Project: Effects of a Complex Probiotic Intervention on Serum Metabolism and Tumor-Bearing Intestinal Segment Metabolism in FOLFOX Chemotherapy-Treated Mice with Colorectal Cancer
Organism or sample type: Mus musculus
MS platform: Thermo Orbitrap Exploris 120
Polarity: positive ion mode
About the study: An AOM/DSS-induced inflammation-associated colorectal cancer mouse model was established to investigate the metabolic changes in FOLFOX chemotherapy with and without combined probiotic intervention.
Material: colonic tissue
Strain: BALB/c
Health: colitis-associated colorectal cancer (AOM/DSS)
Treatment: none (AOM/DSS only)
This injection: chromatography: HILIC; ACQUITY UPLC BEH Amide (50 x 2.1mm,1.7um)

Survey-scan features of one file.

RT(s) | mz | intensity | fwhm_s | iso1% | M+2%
225 | 273.167 | 1.7e5 | 3 | - | -
225 | 232.093 | 1.6e5 | 3 | - | -
225 | 190.107 | 1.3e5 | 3 | - | -
225 | 115.069 | 9.9e4 | 16 | - | -
226 | 254.019 | 8.3e5 | 3 | - | -
226 | 429.062 | 7.7e5 | 3 | - | -
226 | 375.198 | 6.1e5 | 3 | - | -
226 | 198.052 | 5.0e5 | 3 | - | -
226 | 284.135 | 4.9e5 | 7 | - | -
226 | 318.166 | 3.2e5 | 3 | - | -
226 | 318.177 | 2.4e5 | 3 | - | -
226 | 445.036 | 1.9e5 | 3 | - | -
226 | 360.224 | 1.9e5 | 5 | - | -
226 | 232.165 | 1.6e5 | 5 | - | -
226 | 401.214 | 1.6e5 | 5 | - | -
226 | 620.079 | 1.6e5 | 3 | - | -
226 | 255.145 | 1.6e5 | 13 | - | -
226 | 113.071 | 1.0e5 | 15 | - | -
226 | 176.103 | 1.8e6 | 8 | 6 | -
226 | 102.055 | 1.4e6 | 5 | - | -
226 | 136.064 | 1.3e6 | 4 | - | -
226 | 170.092 | 1.0e6 | 14 | - | -
226 | 198.038 | 1.0e6 | 5 | - | -
226 | 361.059 | 1.0e6 | 3 | - | -
226 | 207.998 | 6.7e5 | 5 | - | -
226 | 89.055 | 6.4e5 | 4 | - | -
226 | 367.073 | 6.3e5 | 4 | - | -
226 | 383.041 | 6.1e5 | 3 | - | -
226 | 159.076 | 5.6e5 | 8 | - | -
226 | 215.139 | 5.3e5 | 4 | - | -
226 | 389.055 | 4.0e5 | 3 | - | -
226 | 214.059 | 3.6e5 | 5 | - | -
226 | 578.304 | 3.6e5 | 3 | - | -
226 | 270.119 | 3.1e5 | 8 | - | -
226 | 377.034 | 3.1e5 | 3 | - | -
226 | 169.058 | 3.0e5 | 5 | - | -
226 | 399.016 | 2.8e5 | 3 | - | -
226 | 74.060 | 2.8e5 | 16 | - | -
226 | 317.218 | 2.7e5 | 5 | - | -
226 | 257.124 | 2.7e5 | 13 | - | -
226 | 339.064 | 2.6e5 | 3 | - | -
226 | 289.187 | 2.5e5 | 5 | - | -
226 | 405.029 | 2.4e5 | 3 | - | -
226 | 317.083 | 2.2e5 | 3 | - | -
226 | 149.057 | 2.2e5 | 4 | - | -
226 | 255.098 | 2.1e5 | 11 | - | -
226 | 185.032 | 2.0e5 | 3 | - | -
226 | 214.012 | 1.9e5 | 4 | - | -
226 | 189.134 | 1.8e5 | 14 | - | -
226 | 170.129 | 1.8e5 | 16 | - | -
226 | 153.077 | 1.7e5 | 3 | - | -
226 | 333.060 | 1.7e5 | 3 | - | -
226 | 365.105 | 1.7e5 | 3 | - | -
226 | 345.078 | 1.6e5 | 3 | - | -
226 | 229.154 | 1.6e5 | 14 | - | -
226 | 219.134 | 1.4e5 | 3 | - | -
226 | 75.055 | 1.4e5 | 14 | - | -
226 | 168.077 | 1.3e5 | 15 | - | -
226 | 345.224 | 1.3e5 | 3 | - | -
226 | 145.133 | 1.2e5 | 12 | - | -
226 | 86.060 | 1.2e5 | 15 | - | -
226 | 230.051 | 1.1e5 | 3 | - | -
226 | 268.010 | 1.1e5 | 3 | - | -
226 | 327.957 | 1.0e5 | 3 | - | -
226 | 342.698 | 9.9e4 | 8 | - | -
227 | 214.006 | 9.7e5 | 5 | - | -
227 | 147.113 | 8.7e5 | 14 | - | -
227 | 198.085 | 8.2e5 | 5 | - | -
227 | 213.098 | 6.3e5 | 15 | - | -
227 | 153.071 | 6.0e5 | 4 | - | -
227 | 107.065 | 3.9e5 | 4 | - | -
227 | 158.092 | 3.6e5 | 20 | - | -
227 | 129.066 | 2.7e5 | 16 | - | -
227 | 311.983 | 2.5e5 | 5 | - | -
227 | 102.128 | 2.5e5 | 73 | - | -
227 | 252.033 | 2.4e5 | 4 | - | -
227 | 177.024 | 2.3e5 | 10 | - | -
227 | 173.103 | 1.9e5 | 6 | - | -
227 | 371.240 | 1.6e5 | 6 | - | -
227 | 227.034 | 1.5e5 | 3 | - | -
227 | 195.123 | 1.5e5 | 16 | - | -
227 | 235.994 | 1.5e5 | 4 | - | -
227 | 277.002 | 1.5e5 | 5 | - | -
227 | 402.246 | 1.4e5 | 5 | - | -
227 | 269.161 | 1.4e5 | 14 | - | -
227 | 156.113 | 1.3e5 | 14 | - | -
227 | 157.061 | 1.2e5 | 10 | - | -
227 | 355.041 | 1.2e5 | 5 | - | -
227 | 103.123 | 1.2e5 | 13 | - | -
227 | 354.177 | 1.1e5 | 3 | - | -
227 | 204.153 | 1.1e5 | 14 | - | -
227 | 159.162 | 9.9e4 | 12 | - | -
227 | 308.188 | 9.9e4 | 13 | - | -
227 | 100.087 | 9.8e4 | 9 | - | -
228 | 243.109 | 7.7e5 | 5 | - | -
228 | 284.160 | 6.4e5 | 9 | 17 | -
228 | 229.980 | 4.7e5 | 5 | - | -
228 | 220.020 | 3.3e5 | 6 | - | -
228 | 289.161 | 1.5e5 | 3 | - | -
228 | 314.957 | 1.4e5 | 3 | - | -
228 | 274.014 | 1.4e5 | 5 | - | -
228 | 298.983 | 1.3e5 | 4 | - | -
228 | 191.139 | 1.1e5 | 13 | - | -
228 | 253.999 | 1.0e5 | 4 | - | -
228 | 246.181 | 1.3e6 | 5 | 13 | -
228 | 201.087 | 2.7e5 | 3 | - | -
228 | 203.139 | 2.1e5 | 5 | - | -
228 | 303.141 | 1.7e5 | 3 | - | -
228 | 221.642 | 1.6e5 | 4 | - | -
228 | 186.124 | 1.3e5 | 12 | - | -
228 | 233.070 | 1.3e5 | 3 | - | -
228 | 115.086 | 1.3e5 | 15 | - | -
228 | 290.135 | 1.1e5 | 3 | - | -
229 | 276.191 | 1.8e6 | 4 | 12 | -
229 | 122.081 | 8.7e5 | 14 | - | -
229 | 128.070 | 6.3e5 | 16 | - | -
229 | 346.172 | 3.8e5 | 4 | - | -
229 | 249.108 | 3.7e5 | 4 | - | -
229 | 400.972 | 3.5e5 | 3 | - | -
229 | 288.130 | 2.2e5 | 5 | - | -
229 | 133.097 | 1.7e5 | 13 | - | -
229 | 231.134 | 1.5e5 | 4 | - | -
229 | 243.151 | 1.5e5 | 15 | - | -
229 | 255.182 | 1.3e5 | 5 | - | -
229 | 328.161 | 1.2e5 | 3 | - | -
229 | 147.068 | 1.1e5 | 6 | - | -
230 | 378.990 | 1.3e6 | 3 | - | -
230 | 116.070 | 1.3e6 | 16 | - | -
230 | 384.115 | 1.1e6 | 3 | - | -
230 | 380.989 | 8.6e5 | 3 | - | -
230 | 398.975 | 6.0e5 | 3 | - | -
230 | 392.967 | 5.0e5 | 3 | - | -
230 | 314.171 | 4.7e5 | 8 | 21 | -
230 | 134.081 | 4.3e5 | 6 | - | -
230 | 245.124 | 2.3e5 | 4 | - | -
230 | 270.145 | 2.2e5 | 12 | - | -
230 | 347.044 | 1.7e5 | 4 | - | -
230 | 602.309 | 1.7e5 | 4 | - | -
230 | 176.066 | 1.5e5 | 3 | - | -
230 | 252.073 | 1.4e5 | 6 | - | -
230 | 87.055 | 1.1e5 | 15 | - | -
230 | 140.057 | 1.0e5 | 11 | - | -
230 | 231.097 | 2.3e5 | 3 | - | -
230 | 88.039 | 2.0e5 | 9 | - | -
230 | 740.877 | 1.8e5 | 3 | - | -
230 | 357.213 | 1.4e5 | 3 | - | -
231 | 178.008 | 1.7e6 | 6 | 4 | -
231 | 134.045 | 1.6e6 | 8 | 4 | -
231 | 91.050 | 6.4e5 | 15 | - | -
231 | 199.990 | 6.2e5 | 7 | - | -
231 | 193.982 | 4.1e5 | 6 | - | -
231 | 324.097 | 3.1e5 | 4 | - | -
231 | 333.028 | 2.7e5 | 5 | - | -
231 | 175.109 | 2.6e5 | 10 | - | -
231 | 238.017 | 1.8e5 | 9 | - | -
231 | 178.992 | 1.7e5 | 8 | - | -
231 | 278.961 | 1.5e5 | 6 | - | -
231 | 370.985 | 1.2e5 | 5 | - | -
231 | 158.081 | 1.2e5 | 6 | - | -
231 | 349.002 | 1.2e5 | 4 | - | -
231 | 259.999 | 1.2e5 | 8 | - | -
231 | 216.035 | 1.1e5 | 7 | - | -
232 | 331.209 | 8.4e5 | 4 | 12 | -
232 | 220.118 | 5.2e5 | 3 | - | -
232 | 303.130 | 4.1e5 | 4 | - | -
232 | 156.102 | 4.0e5 | 4 | - | -
232 | 215.964 | 2.7e5 | 9 | - | -
232 | 142.948 | 2.6e5 | 13 | - | -
232 | 297.967 | 2.3e5 | 7 | - | -
232 | 148.097 | 2.0e5 | 15 | - | -
232 | 258.144 | 1.8e5 | 4 | - | -
232 | 430.205 | 1.7e5 | 3 | - | -
232 | 300.942 | 1.6e5 | 7 | - | -
232 | 389.215 | 1.6e5 | 4 | - | -
232 | 284.968 | 1.5e5 | 7 | - | -
232 | 137.107 | 1.3e5 | 15 | - | -
232 | 262.986 | 1.2e5 | 4 | - | -
232 | 487.263 | 1.2e5 | 3 | - | -
232 | 72.081 | 1.8e6 | 15 | - | -
232 | 89.107 | 1.3e6 | 15 | 5 | -
232 | 162.076 | 4.0e5 | 4 | - | -
232 | 402.209 | 1.6e5 | 3 | - | -
233 | 276.166 | 1.8e6 | 7 | 9 | -
233 | 157.083 | 1.1e6 | 14 | - | -
233 | 129.102 | 4.6e5 | 13 | - | -
233 | 348.070 | 4.0e5 | 5 | - | -
233 | 276.156 | 3.3e5 | 3 | - | -
233 | 413.203 | 2.5e5 | 4 | - | -
233 | 417.246 | 1.4e5 | 6 | - | -
234 | 200.032 | 1.5e6 | 3 | - | -
234 | 256.094 | 1.4e6 | 4 | 10 | -
234 | 243.996 | 9.3e5 | 3 | - | -
234 | 222.014 | 8.7e5 | 3 | - | -
234 | 140.118 | 2.8e5 | 16 | - | -
234 | 272.172 | 1.8e5 | 5 | - | -
235 | 235.092 | 8.0e5 | 4 | 8 | -
235 | 192.098 | 2.8e5 | 7 | - | -
235 | 257.074 | 1.3e5 | 3 | - | -
235 | 272.160 | 1.1e5 | 8 | - | -
235 | 496.324 | 1.1e5 | 5 | - | -
235 | 276.119 | 1.5e6 | 3 | - | -
235 | 217.082 | 5.6e5 | 3 | - | -
235 | 298.101 | 3.8e5 | 3 | - | -
235 | 330.073 | 2.7e5 | 8 | - | -
235 | 124.024 | 2.7e5 | 14 | - | -
235 | 106.086 | 2.5e5 | 16 | - | -
235 | 279.056 | 1.9e5 | 4 | - | -
235 | 123.941 | 1.6e5 | 13 | - | -
235 | 112.062 | 1.3e5 | 14 | - | -
235 | 302.146 | 1.2e5 | 4 | - | -
235 | 227.223 | 1.1e5 | 14 | - | -
235 | 164.082 | 1.1e5 | 11 | - | -
235 | 352.055 | 1.0e5 | 7 | - | -
236 | 165.051 | 1.3e6 | 36 | - | -
236 | 218.077 | 3.1e5 | 3 | - | -
236 | 247.004 | 2.3e5 | 11 | - | -
236 | 284.085 | 1.5e5 | 4 | - | -
236 | 134.966 | 1.4e5 | 6 | - | -
236 | 221.077 | 1.4e5 | 4 | - | -
236 | 180.904 | 1.3e5 | 8 | - | -
236 | 205.118 | 1.1e5 | 5 | - | -
236 | 158.922 | 1.0e5 | 10 | - | -
237 | 260.053 | 1.5e6 | 4 | 7 | -
237 | 282.035 | 1.4e6 | 4 | 7 | -
237 | 285.119 | 1.4e6 | 5 | 10 | -
237 | 203.150 | 1.1e6 | 28 | - | -
237 | 304.017 | 6.8e5 | 4 | - | -
237 | 290.207 | 4.6e5 | 4 | - | -
237 | 144.927 | 3.0e5 | 11 | - | -
237 | 241.129 | 2.9e5 | 4 | - | -
237 | 298.009 | 2.8e5 | 4 | - | -
237 | 319.991 | 2.7e5 | 4 | - | -
237 | 343.209 | 2.4e5 | 4 | - | -
237 | 88.076 | 2.4e5 | 16 | - | -
237 | 78.956 | 2.1e5 | 14 | - | -
237 | 347.204 | 1.9e5 | 4 | - | -
237 | 160.901 | 1.7e5 | 11 | - | -
237 | 342.166 | 1.5e5 | 3 | - | -
237 | 242.042 | 1.3e5 | 4 | - | -
237 | 381.213 | 1.2e5 | 7 | - | -
237 | 180.978 | 1.2e5 | 11 | - | -
237 | 329.007 | 1.0e5 | 11 | - | -
238 | 231.108 | 9.1e5 | 4 | - | -
238 | 355.092 | 6.5e5 | 4 | - | -
238 | 345.084 | 5.7e5 | 3 | - | -
238 | 300.155 | 4.2e5 | 4 | - | -
238 | 210.133 | 3.0e5 | 4 | - | -
238 | 377.074 | 3.0e5 | 3 | - | -
238 | 235.129 | 2.9e5 | 9 | - | -
238 | 303.177 | 2.8e5 | 2 | - | -
238 | 110.071 | 2.5e5 | 14 | - | -
238 | 120.081 | 2.3e5 | 15 | - | -
238 | 367.198 | 1.9e5 | 6 | - | -
238 | 139.050 | 1.7e5 | 15 | - | -
238 | 100.112 | 1.6e5 | 16 | - | -
238 | 228.027 | 1.4e5 | 4 | - | -
238 | 411.745 | 1.3e5 | 7 | - | -
238 | 92.070 | 1.2e5 | 13 | - | -
238 | 250.009 | 1.1e5 | 3 | - | -
238 | 142.938 | 1.5e6 | 3 | - | -
238 | 177.033 | 1.1e6 | 3 | - | -
238 | 164.920 | 9.0e5 | 3 | - | -
238 | 430.704 | 7.4e5 | 2 | 47 | -
238 | 247.094 | 7.1e5 | 3 | - | -
238 | 158.912 | 6.3e5 | 2 | - | -
238 | 274.103 | 5.9e5 | 3 | - | -
238 | 180.894 | 5.3e5 | 2 | - | -
238 | 303.130 | 4.3e5 | 3 | - | -
238 | 229.118 | 4.0e5 | 3 | - | -
238 | 262.103 | 4.0e5 | 4 | - | -
238 | 323.102 | 2.7e5 | 3 | - | -
238 | 288.065 | 2.4e5 | 3 | - | -
238 | 132.066 | 1.9e5 | 15 | - | -
238 | 227.064 | 1.5e5 | 3 | - | -
238 | 204.098 | 1.5e5 | 4 | - | -
238 | 112.050 | 1.4e5 | 13 | - | -
239 | 244.093 | 1.2e5 | 4 | - | -
241 | 478.009 | 1.7e6 | 3 | - | -
241 | 937.985 | 1.4e6 | 3 | 21 | 39
241 | 230.995 | 1.1e6 | 3 | - | -
241 | 822.991 | 8.8e5 | 3 | 23 | 30
241 | 575.977 | 4.1e5 | 3 | - | -
241 | 460.983 | 3.5e5 | 3 | - | -
241 | 1052.979 | 3.5e5 | 3 | - | -
241 | 480.005 | 3.0e5 | 3 | - | -
241 | 250.017 | 2.8e5 | 3 | - | -
241 | 365.010 | 2.4e5 | 3 | - | -
241 | 345.989 | 2.1e5 | 3 | - | -
241 | 880.488 | 2.0e5 | 3 | - | -
241 | 995.482 | 1.8e5 | 3 | 95 | -
241 | 942.940 | 1.7e5 | 3 | - | -
241 | 690.971 | 1.3e5 | 3 | - | -
241 | 827.946 | 1.1e5 | 4 | - | -
241 | 695.914 | 1.1e5 | 4 | - | -
241 | 597.959 | 2.7e5 | 4 | - | -
242 | 137.983 | 5.3e5 | 6 | - | -
242 | 465.925 | 2.2e5 | 4 | 17 | -
242 | 350.932 | 1.5e5 | 4 | - | -
242 | 120.956 | 1.5e5 | 5 | - | -
242 | 565.138 | 1.4e5 | 4 | - | -
242 | 153.957 | 1.4e5 | 4 | - | -
242 | 366.909 | 1.2e5 | 4 | - | -
242 | 268.951 | 1.2e5 | 4 | - | -
242 | 481.903 | 1.1e5 | 4 | - | -
243 | 257.932 | 2.8e5 | 4 | - | -
243 | 204.086 | 2.5e5 | 3 | - | -
243 | 276.964 | 1.4e5 | 7 | - | -
243 | 470.881 | 1.2e5 | 4 | - | -
243 | 273.906 | 1.2e5 | 3 | - | -
243 | 186.076 | 1.1e5 | 3 | - | -
243 | 372.926 | 1.1e5 | 4 | - | -
243 | 130.050 | 1.8e6 | 3 | - | -
243 | 278.862 | 9.9e5 | 4 | - | -
243 | 158.912 | 7.9e5 | 5 | - | -
243 | 398.811 | 3.5e5 | 4 | - | -
243 | 294.836 | 3.4e5 | 4 | - | -
243 | 202.997 | 3.0e5 | 7 | - | -
243 | 136.061 | 3.0e5 | 32 | - | -
243 | 218.974 | 2.6e5 | 6 | - | -
243 | 174.886 | 1.9e5 | 5 | - | -
243 | 219.097 | 1.9e5 | 3 | - | -
243 | 240.906 | 1.7e5 | 4 | - | -
243 | 280.858 | 1.3e5 | 4 | - | -
243 | 345.084 | 1.3e5 | 7 | - | -
244 | 276.119 | 1.6e6 | 4 | 11 | -
244 | 235.092 | 1.5e6 | 4 | 9 | -
244 | 142.938 | 1.5e6 | 6 | - | -
244 | 262.888 | 1.0e6 | 4 | - | -
244 | 382.837 | 2.5e5 | 4 | - | -
244 | 414.246 | 2.0e5 | 5 | - | -
244 | 242.079 | 1.7e5 | 5 | - | -
244 | 256.094 | 1.6e5 | 5 | - | -
244 | 414.785 | 1.6e5 | 4 | - | -
244 | 336.088 | 1.5e5 | 4 | - | -
244 | 151.116 | 1.4e5 | 24 | - | -
244 | 397.208 | 1.4e5 | 4 | - | -
244 | 229.118 | 1.4e5 | 6 | - | -
244 | 297.897 | 1.1e5 | 4 | - | -
244 | 231.108 | 1.1e5 | 6 | - | -
244 | 418.205 | 1.1e5 | 3 | - | -
244 | 89.034 | 1.0e5 | 20 | - | -
244 | 264.883 | 9.9e4 | 4 | - | -
245 | 335.074 | 1.7e6 | 3 | - | -
245 | 203.102 | 8.7e5 | 4 | - | -
245 | 154.074 | 7.6e5 | 11 | - | -
245 | 357.056 | 7.2e5 | 4 | - | -
245 | 120.065 | 7.1e5 | 14 | - | -
245 | 133.061 | 6.2e5 | 7 | - | -
245 | 164.920 | 5.8e5 | 8 | - | -
245 | 128.070 | 5.7e5 | 34 | - | -
245 | 91.050 | 4.4e5 | 24 | - | -
245 | 205.082 | 3.9e5 | 5 | - | -
245 | 84.044 | 3.9e5 | 12 | - | -
245 | 426.048 | 2.7e5 | 4 | - | -
245 | 277.085 | 2.6e5 | 3 | - | -
245 | 278.160 | 2.6e5 | 5 | 31 | -
245 | 261.119 | 2.5e5 | 4 | - | -
245 | 272.088 | 2.4e5 | 4 | - | -
245 | 411.745 | 2.3e5 | 6 | - | -
245 | 102.055 | 2.2e5 | 20 | - | -
245 | 249.108 | 1.8e5 | 9 | - | -
245 | 129.066 | 1.7e5 | 21 | - | -
245 | 300.844 | 1.6e5 | 5 | - | -
245 | 165.066 | 1.6e5 | 55 | - | -
245 | 284.870 | 1.5e5 | 5 | - | -
245 | 249.119 | 1.4e5 | 8 | - | -
245 | 363.187 | 1.3e5 | 3 | - | -
245 | 70.065 | 1.3e5 | 34 | - | -
245 | 101.071 | 1.0e5 | 33 | - | -
245 | 332.156 | 1.0e5 | 4 | - | -
246 | 174.087 | 7.5e5 | 34 | 8 | -
246 | 221.113 | 5.0e5 | 4 | - | -
246 | 292.114 | 4.5e5 | 4 | - | -
246 | 180.894 | 3.7e5 | 9 | - | -
246 | 176.103 | 3.4e5 | 11 | - | -
246 | 262.103 | 3.3e5 | 7 | - | -
246 | 370.052 | 1.7e5 | 6 | - | -
246 | 330.073 | 1.6e5 | 26 | - | -
246 | 159.076 | 1.6e5 | 17 | - | -
246 | 196.868 | 1.5e5 | 11 | - | -
246 | 185.092 | 1.3e5 | 6 | - | -
246 | 131.053 | 9.9e4 | 9 | - | -
246 | 247.129 | 1.5e6 | 4 | - | -
246 | 324.059 | 6.4e5 | 6 | 11 | -
246 | 157.083 | 4.7e5 | 9 | - | -
246 | 346.041 | 3.6e5 | 6 | - | -
246 | 126.102 | 2.5e5 | 32 | - | -
246 | 214.969 | 1.8e5 | 5 | - | -
246 | 163.050 | 1.7e5 | 39 | - | -
246 | 271.104 | 1.6e5 | 10 | - | -
246 | 120.011 | 1.2e5 | 27 | - | -
246 | 263.070 | 1.1e5 | 3 | - | -
246 | 332.131 | 1.0e5 | 5 | - | -
247 | 405.198 | 4.7e5 | 3 | - | -
247 | 112.050 | 2.0e5 | 20 | - | -
247 | 250.645 | 1.9e5 | 4 | - | -
247 | 364.065 | 1.5e5 | 8 | - | -
247 | 361.183 | 1.2e5 | 5 | - | -
247 | 362.015 | 1.1e5 | 5 | - | -
248 | 180.088 | 8.7e5 | 3 | - | -
